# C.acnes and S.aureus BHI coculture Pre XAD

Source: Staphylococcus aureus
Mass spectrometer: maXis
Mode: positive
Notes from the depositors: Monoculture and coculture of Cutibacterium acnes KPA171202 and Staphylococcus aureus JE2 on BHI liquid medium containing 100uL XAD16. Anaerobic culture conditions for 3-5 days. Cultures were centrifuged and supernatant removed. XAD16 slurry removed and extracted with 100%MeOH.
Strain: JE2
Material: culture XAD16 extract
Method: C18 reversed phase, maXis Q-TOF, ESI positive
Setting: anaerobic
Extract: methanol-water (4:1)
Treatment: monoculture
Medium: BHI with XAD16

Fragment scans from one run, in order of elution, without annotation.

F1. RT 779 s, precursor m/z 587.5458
98.0705 77.7
131.0356 67.8
132.9913 100.0
279.1359 60.7
316.2099 63.4
375.2069 59.8
585.5009 66.1

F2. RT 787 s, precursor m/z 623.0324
287.9480 4.8
289.9455 4.8
290.9294 6.2
329.9600 5.3
331.9551 13.3
333.9513 4.9
351.9609 7.2
353.9592 3.8
373.9633 4.7
393.9708 25.6
411.9824 3.8
413.9768 11.7
415.9719 14.5
455.9871 16.3
457.9823 6.7
475.9927 21.2
477.9903 40.5
540.0069 95.1
541.0087 10.5
558.0184 30.8
559.0145 3.9
623.0343 100.0

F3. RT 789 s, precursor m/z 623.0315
269.9365 5.0
289.9459 4.6
329.9601 4.7
331.9536 15.0
333.9501 4.4
351.9604 6.7
353.9563 7.8
373.9668 4.3
393.9701 23.0
395.9668 6.5
413.9773 13.9
415.9734 15.5
455.9867 18.4
457.9818 5.1
475.9936 22.0
477.9908 40.5
478.9921 5.3
540.0065 100.0
541.0125 14.5
558.0179 31.9
559.0201 5.2
623.0330 99.3

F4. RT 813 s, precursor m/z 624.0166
331.9615 1.4
351.9724 1.2
393.9810 2.4
413.9816 1.5
415.9826 1.8
455.9991 2.4
476.0078 2.6
478.0021 5.2
540.0226 11.8
541.0256 1.2
558.0363 4.3
622.0411 100.0

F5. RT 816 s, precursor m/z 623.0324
269.9384 5.7
287.9478 5.4
289.9461 8.0
331.9559 12.1
351.9608 8.3
352.9470 4.1
353.9566 5.4
391.9754 4.0
393.9728 24.2
395.9694 4.8
413.9807 16.5
415.9753 14.0
455.9908 21.1
457.9866 6.8
475.9940 22.7
477.9901 42.2
478.9894 4.1
540.0079 100.0
541.0096 10.7
558.0203 32.3
559.0164 4.3
623.0342 97.1
